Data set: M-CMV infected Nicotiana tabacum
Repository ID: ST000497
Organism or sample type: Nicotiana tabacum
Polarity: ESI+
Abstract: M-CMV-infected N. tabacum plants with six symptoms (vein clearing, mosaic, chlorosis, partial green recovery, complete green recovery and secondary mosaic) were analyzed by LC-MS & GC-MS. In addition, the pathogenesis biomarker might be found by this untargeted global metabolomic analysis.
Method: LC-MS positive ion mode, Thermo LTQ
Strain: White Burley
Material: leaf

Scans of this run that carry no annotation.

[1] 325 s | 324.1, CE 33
100.0 / 321; 112.9 / 69; 221.2 / 118; 225.2 / 83; 244.3 / 94; 259.4 / 62; 277.4 / 83; 280.3 / 63
287.4 / 239; 288.4 / 153; 291.3 / 69; 305.4 / 450; 306.3 / 999; 307.4 / 62

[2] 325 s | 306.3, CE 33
133.1 / 36; 201.2 / 31; 215.2 / 151; 217.3 / 47; 231.2 / 51; 271.3 / 999; 287.1 / 69; 288.0 / 467
289.4 / 241

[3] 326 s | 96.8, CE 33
95.9 / 999; 96.8 / 235

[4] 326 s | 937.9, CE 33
497.5 / 44; 519.6 / 70; 659.6 / 616; 660.7 / 160; 681.6 / 999; 682.6 / 271; 775.8 / 113; 776.7 / 50

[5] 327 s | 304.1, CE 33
199.1 / 198; 267.4 / 31; 271.4 / 95; 285.2 / 135; 286.2 / 125; 286.9 / 999

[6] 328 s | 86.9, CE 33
55.0 / 1; 57.0 / 1; 59.0 / 1; 69.0 / 1; 86.8 / 999

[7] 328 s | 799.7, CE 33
519.5 / 999; 520.5 / 249; 521.5 / 978; 522.6 / 209

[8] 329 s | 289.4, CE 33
123.1 / 39; 133.0 / 48; 135.2 / 51; 147.1 / 33; 161.2 / 51; 179.1 / 40; 201.2 / 35; 203.2 / 35
205.2 / 36; 215.3 / 86; 229.3 / 35; 231.2 / 211; 245.2 / 94; 271.2 / 999

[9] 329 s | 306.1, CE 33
118.9 / 31; 179.1 / 51; 205.2 / 70; 215.3 / 145; 231.3 / 74; 233.2 / 191; 261.2 / 34; 271.3 / 476
288.4 / 127; 289.3 / 999

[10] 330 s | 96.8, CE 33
95.9 / 999; 96.8 / 217

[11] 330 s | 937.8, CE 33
497.6 / 36; 519.5 / 71; 659.6 / 460; 660.6 / 120; 681.6 / 999; 682.7 / 287; 775.7 / 97; 776.7 / 35

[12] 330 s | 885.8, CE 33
547.5 / 540; 548.5 / 164; 575.5 / 37; 579.5 / 40; 607.5 / 999; 608.5 / 307; 857.8 / 148; 858.9 / 97

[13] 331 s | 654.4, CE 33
637.5 / 999

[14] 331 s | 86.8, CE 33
86.1 / 111; 87.0 / 999

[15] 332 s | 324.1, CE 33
100.0 / 179; 221.4 / 119; 277.1 / 416; 278.3 / 165; 287.4 / 215; 288.3 / 258; 290.7 / 115; 291.3 / 250
292.3 / 290; 305.3 / 775; 306.3 / 999; 308.2 / 132; 308.9 / 127; 310.3 / 171

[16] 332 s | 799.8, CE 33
519.5 / 999; 520.7 / 278; 521.5 / 753; 522.5 / 158

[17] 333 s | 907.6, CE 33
553.4 / 999; 554.4 / 292; 567.5 / 31; 627.5 / 73; 628.6 / 69; 629.5 / 166; 630.6 / 41

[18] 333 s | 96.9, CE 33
95.9 / 999; 97.0 / 164

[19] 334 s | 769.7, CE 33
491.4 / 999; 492.5 / 187; 519.5 / 454; 520.5 / 92

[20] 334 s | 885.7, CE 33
547.4 / 511; 548.5 / 159; 579.5 / 40; 607.4 / 999; 608.5 / 279; 857.7 / 144; 858.8 / 76

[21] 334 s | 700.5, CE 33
357.4 / 348; 358.4 / 64; 375.0 / 39; 385.4 / 32; 429.4 / 599; 430.5 / 126; 681.5 / 228; 682.9 / 239
683.6 / 999

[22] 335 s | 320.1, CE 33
303.1 / 999

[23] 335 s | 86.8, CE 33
86.1 / 107; 86.9 / 999

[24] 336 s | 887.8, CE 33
547.5 / 417; 548.5 / 171; 549.5 / 41; 579.5 / 34; 607.5 / 999; 608.5 / 344; 609.5 / 111; 857.8 / 154
858.7 / 94; 859.8 / 30

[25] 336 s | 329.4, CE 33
260.2 / 59; 282.3 / 68; 296.6 / 43; 310.6 / 106; 311.2 / 999; 312.3 / 244

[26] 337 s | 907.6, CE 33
553.4 / 999; 554.5 / 284; 629.3 / 172; 630.4 / 41

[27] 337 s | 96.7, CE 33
69.1 / 6; 97.0 / 999

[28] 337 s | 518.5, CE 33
459.3 / 999; 460.3 / 212

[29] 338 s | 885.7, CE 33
547.5 / 542; 548.5 / 153; 579.5 / 50; 606.3 / 32; 607.5 / 999; 608.5 / 295; 857.7 / 150; 858.7 / 80

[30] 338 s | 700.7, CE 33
357.4 / 164; 375.0 / 37; 429.4 / 333; 430.6 / 50; 681.4 / 104; 683.4 / 999

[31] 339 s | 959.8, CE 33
519.5 / 77; 681.5 / 999; 682.6 / 292; 797.8 / 58

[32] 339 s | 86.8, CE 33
86.1 / 98; 86.9 / 999

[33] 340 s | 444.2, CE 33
261.1 / 999; 308.9 / 266; 375.1 / 299; 377.0 / 382; 403.5 / 200; 411.5 / 178; 413.6 / 169; 415.2 / 168
416.4 / 537; 425.5 / 181; 427.0 / 851; 427.7 / 320; 429.4 / 201; 430.4 / 263

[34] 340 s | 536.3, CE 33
281.1 / 788; 298.2 / 63; 298.9 / 253; 415.1 / 35; 503.0 / 608; 504.1 / 32; 519.0 / 999; 520.1 / 42

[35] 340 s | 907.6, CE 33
553.4 / 999; 554.4 / 273; 628.3 / 31; 629.3 / 156; 630.3 / 45

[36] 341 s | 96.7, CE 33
95.9 / 999; 96.9 / 171

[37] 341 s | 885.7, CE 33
547.5 / 579; 548.4 / 164; 575.4 / 31; 579.4 / 44; 606.6 / 91; 607.4 / 999; 608.4 / 284; 857.8 / 153
858.9 / 82

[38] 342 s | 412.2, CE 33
283.1 / 58; 339.0 / 999; 394.8 / 33

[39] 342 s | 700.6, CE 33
357.3 / 233; 358.4 / 52; 375.1 / 61; 385.3 / 36; 429.4 / 439; 430.4 / 96; 669.6 / 90; 681.4 / 153
682.8 / 157; 683.6 / 999

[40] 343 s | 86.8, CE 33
86.2 / 128; 86.9 / 999

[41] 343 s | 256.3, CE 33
83.0 / 75; 87.9 / 999; 97.0 / 75; 100.0 / 75; 101.9 / 933; 116.1 / 439; 130.1 / 194; 144.0 / 166
158.0 / 182; 172.2 / 175; 186.1 / 231; 200.1 / 177; 214.3 / 78; 237.2 / 70

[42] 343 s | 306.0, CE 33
123.0 / 30; 179.2 / 59; 205.1 / 62; 215.1 / 162; 231.2 / 52; 233.3 / 221; 261.4 / 32; 271.3 / 409
289.3 / 999

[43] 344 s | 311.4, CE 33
135.1 / 192; 161.1 / 135; 237.0 / 592; 242.9 / 281; 243.9 / 114; 255.1 / 373; 265.3 / 136; 277.9 / 111
279.3 / 764; 280.1 / 355; 282.9 / 176; 292.6 / 282; 293.4 / 999; 295.4 / 163

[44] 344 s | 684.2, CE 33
251.2 / 31; 266.9 / 34; 269.2 / 31; 325.1 / 73; 341.1 / 429; 355.2 / 184; 358.8 / 189; 429.1 / 999

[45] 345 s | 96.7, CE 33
95.9 / 999; 97.0 / 164

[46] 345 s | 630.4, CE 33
333.4 / 54; 335.4 / 187; 337.4 / 70; 521.6 / 30; 595.5 / 216; 613.7 / 999

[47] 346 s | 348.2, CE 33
331.1 / 999

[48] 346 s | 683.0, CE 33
349.3 / 294; 403.3 / 313; 413.2 / 999; 425.5 / 312; 608.3 / 261; 637.8 / 273; 647.6 / 340; 650.9 / 294
651.7 / 420; 663.8 / 419; 665.0 / 921; 665.8 / 594; 667.8 / 773; 668.9 / 267

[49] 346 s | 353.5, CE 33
293.6 / 561; 306.1 / 315; 317.0 / 131; 324.6 / 319; 335.4 / 999

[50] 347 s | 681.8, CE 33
359.4 / 371; 369.3 / 384; 424.1 / 708; 425.4 / 450; 502.5 / 655; 519.5 / 847; 520.7 / 422; 568.7 / 455
613.5 / 671; 614.3 / 840; 635.5 / 546; 648.7 / 381; 663.0 / 608; 667.5 / 999

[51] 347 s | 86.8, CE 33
69.0 / 1; 86.8 / 999

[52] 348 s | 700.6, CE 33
357.4 / 187; 358.5 / 41; 375.3 / 44; 429.3 / 534; 430.3 / 88; 681.4 / 146; 682.9 / 289; 683.5 / 999

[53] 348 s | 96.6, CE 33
95.8 / 999; 96.9 / 176

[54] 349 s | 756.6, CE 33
421.3 / 330; 455.7 / 752; 478.5 / 834; 482.6 / 948; 483.6 / 509; 495.7 / 630; 497.6 / 615; 500.4 / 999
501.4 / 868; 588.7 / 398; 696.8 / 334; 699.2 / 312; 737.1 / 612; 738.8 / 481

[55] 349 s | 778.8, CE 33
497.5 / 180; 521.5 / 30; 523.6 / 144; 595.8 / 255; 596.8 / 97; 719.7 / 999; 720.6 / 306

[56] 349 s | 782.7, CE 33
497.6 / 299; 498.5 / 543; 499.6 / 64; 509.5 / 32; 523.5 / 230; 524.6 / 416; 525.7 / 79; 596.8 / 51
597.7 / 140; 598.9 / 38; 720.8 / 236; 721.6 / 999; 722.7 / 177; 765.3 / 35

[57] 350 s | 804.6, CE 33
621.7 / 323; 622.7 / 61; 745.6 / 999; 746.6 / 174

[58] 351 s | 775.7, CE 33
495.5 / 999; 496.4 / 197; 521.4 / 422; 522.5 / 99

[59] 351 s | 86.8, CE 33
55.0 / 1; 69.1 / 1; 70.0 / 1; 86.8 / 999

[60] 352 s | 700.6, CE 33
357.4 / 51; 429.4 / 102; 683.5 / 999

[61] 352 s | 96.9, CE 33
95.9 / 999; 96.8 / 197

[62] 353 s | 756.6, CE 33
455.6 / 940; 478.5 / 436; 481.6 / 255; 482.6 / 450; 496.5 / 587; 500.7 / 644; 509.5 / 354; 551.9 / 240
609.5 / 243; 687.2 / 217; 721.1 / 468; 737.2 / 999; 738.1 / 467; 739.4 / 473

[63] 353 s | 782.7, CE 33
483.6 / 188; 497.6 / 400; 498.5 / 797; 499.5 / 171; 502.6 / 212; 509.5 / 182; 520.5 / 287; 523.4 / 549
524.5 / 999; 525.3 / 190; 721.7 / 302; 722.5 / 163; 763.4 / 249; 765.3 / 168

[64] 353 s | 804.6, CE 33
521.5 / 100; 523.5 / 67; 621.7 / 306; 622.8 / 62; 745.6 / 999; 746.6 / 171

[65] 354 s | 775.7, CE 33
493.5 / 999; 494.5 / 222; 495.5 / 731; 496.5 / 142; 521.5 / 320; 522.5 / 79; 523.6 / 360; 524.6 / 94

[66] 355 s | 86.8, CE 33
86.1 / 108; 87.0 / 999

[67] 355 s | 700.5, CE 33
357.4 / 264; 375.0 / 66; 411.3 / 35; 429.4 / 513; 430.5 / 58; 664.1 / 31; 664.9 / 30; 681.3 / 137
683.4 / 999

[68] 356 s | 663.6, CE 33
495.4 / 81; 551.4 / 588; 552.4 / 69; 607.5 / 999; 608.5 / 117

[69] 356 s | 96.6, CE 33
95.8 / 999; 96.9 / 171

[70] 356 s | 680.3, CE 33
663.5 / 999

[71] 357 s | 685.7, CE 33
267.1 / 122; 333.5 / 82; 341.2 / 323; 342.2 / 190; 343.2 / 104; 355.3 / 237; 358.6 / 159; 414.2 / 145
429.0 / 999; 430.1 / 277; 431.2 / 145; 649.6 / 83; 667.0 / 179; 667.7 / 81

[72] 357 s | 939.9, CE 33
497.6 / 74; 521.6 / 57; 659.7 / 999; 660.6 / 257; 683.6 / 952; 684.6 / 258; 777.7 / 114; 778.7 / 50

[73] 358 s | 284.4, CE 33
88.0 / 912; 97.0 / 140; 101.9 / 999; 107.0 / 100; 116.0 / 571; 130.1 / 221; 144.1 / 201; 158.2 / 214
172.1 / 352; 186.2 / 394; 200.2 / 385; 214.3 / 392; 228.2 / 337; 242.3 / 141

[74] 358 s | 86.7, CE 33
54.9 / 1; 56.9 / 1; 69.0 / 1; 69.9 / 1; 86.9 / 999

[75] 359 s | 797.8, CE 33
519.4 / 999; 520.4 / 231; 779.5 / 49

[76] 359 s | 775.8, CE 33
497.5 / 595; 498.5 / 123; 519.5 / 999; 520.5 / 215

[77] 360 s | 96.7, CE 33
95.9 / 999; 97.0 / 140

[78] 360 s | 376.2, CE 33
359.2 / 999

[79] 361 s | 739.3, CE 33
381.4 / 710; 482.4 / 595; 483.5 / 999; 484.3 / 392; 493.6 / 215; 511.3 / 254; 557.8 / 605; 558.8 / 189
575.8 / 489; 641.5 / 146; 708.9 / 163; 720.0 / 350; 720.9 / 299; 721.7 / 319

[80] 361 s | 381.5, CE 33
306.3 / 286; 313.0 / 122; 325.0 / 223; 363.2 / 999

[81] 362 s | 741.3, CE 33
381.4 / 999; 382.5 / 50

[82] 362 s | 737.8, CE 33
320.4 / 70; 449.5 / 45; 482.5 / 999; 483.6 / 295; 484.7 / 52; 510.6 / 173; 511.6 / 56; 556.7 / 193
557.6 / 81; 574.7 / 250; 575.8 / 145; 718.8 / 334; 719.9 / 186; 720.8 / 40

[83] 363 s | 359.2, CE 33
341.4 / 999

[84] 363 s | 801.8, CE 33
521.4 / 999; 522.5 / 229

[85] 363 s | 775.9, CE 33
497.4 / 408; 498.5 / 96; 519.5 / 999; 520.4 / 236

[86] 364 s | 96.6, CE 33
95.9 / 999; 96.9 / 164

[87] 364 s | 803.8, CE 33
519.6 / 71; 520.7 / 121; 521.5 / 549; 522.4 / 999; 523.5 / 195; 524.5 / 69

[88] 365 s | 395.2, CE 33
153.0 / 999; 264.2 / 37; 264.9 / 232

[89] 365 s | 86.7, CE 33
86.0 / 75; 86.9 / 999

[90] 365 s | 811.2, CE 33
417.4 / 999

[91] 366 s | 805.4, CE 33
519.4 / 289; 520.5 / 806; 521.5 / 999; 522.4 / 411; 523.5 / 618; 524.5 / 698; 525.5 / 621; 526.6 / 86
615.8 / 33
